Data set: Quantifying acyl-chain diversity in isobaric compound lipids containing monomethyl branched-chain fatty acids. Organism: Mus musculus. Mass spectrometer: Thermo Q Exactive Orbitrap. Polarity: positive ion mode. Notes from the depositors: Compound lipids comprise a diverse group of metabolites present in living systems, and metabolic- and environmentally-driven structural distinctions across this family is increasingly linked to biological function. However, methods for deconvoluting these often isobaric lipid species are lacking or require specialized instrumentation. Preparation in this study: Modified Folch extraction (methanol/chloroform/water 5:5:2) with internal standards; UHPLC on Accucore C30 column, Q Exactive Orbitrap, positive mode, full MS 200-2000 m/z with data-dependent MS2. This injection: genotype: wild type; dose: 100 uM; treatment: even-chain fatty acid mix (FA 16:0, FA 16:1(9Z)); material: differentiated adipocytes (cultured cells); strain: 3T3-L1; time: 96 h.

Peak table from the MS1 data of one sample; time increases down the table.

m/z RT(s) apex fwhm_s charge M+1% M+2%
794.6035 1216 3.2e6 7 1 47 -
740.5192 1216 2.8e6 10 1 43 -
798.5991 1217 1.0e7 7 1 49 -
718.5372 1218 3.5e7 8 1 42 11
768.5530 1220 4.2e7 6 1 47 13
688.5263 1220 3.0e6 7 1 44 12
738.5423 1220 3.1e6 7 1 49 -
794.5681 1221 3.7e6 7 1 52 -
790.5342 1221 3.3e6 7 1 46 -
748.5839 1222 1.5e7 7 1 46 12
800.6146 1224 4.0e6 8 1 48 13
718.5730 1225 1.4e7 6 1 42 -
812.6147 1226 7.7e6 8 1 50 16
770.6045 1226 3.0e6 9 1 45 -
575.4636 1226 2.6e6 6 1 34 8
774.5996 1226 1.0e8 6 1 48 13
796.5812 1226 1.4e7 6 1 51 -
744.5887 1226 1.0e7 6 1 45 -
596.5239 1227 3.5e6 6 1 39 9
756.5525 1230 2.9e6 6 1 45 -
746.6041 1231 1.2e7 7 1 48 11
726.5421 1231 1.2e7 6 1 46 -
752.5577 1231 7.4e6 9 1 47 -
720.5889 1231 5.1e6 6 1 42 11
537.5345 1232 5.5e7 6 1 38 7
638.6546 1232 3.0e7 6 1 45 10
624.6391 1232 2.4e7 6 1 44 9
610.6235 1232 5.8e6 6 1 47 9
582.5926 1232 4.5e6 7 1 40 8
559.5163 1233 3.4e6 6 1 38 8
624.5191 1234 9.7e6 8 1 39 10
812.6150 1239 1.7e7 7 1 49 -
732.5528 1239 1.2e7 7 1 42 11
834.5970 1239 2.7e6 6 1 48 16
702.5421 1242 1.0e7 8 1 45 10
728.5578 1242 4.8e6 7 1 49 12
450.3569 1242 3.5e6 203 1 30 -
752.5578 1244 1.0e7 7 1 49 11
814.6281 1244 2.9e6 19 1 48 -
762.5995 1245 1.9e7 6 1 49 13
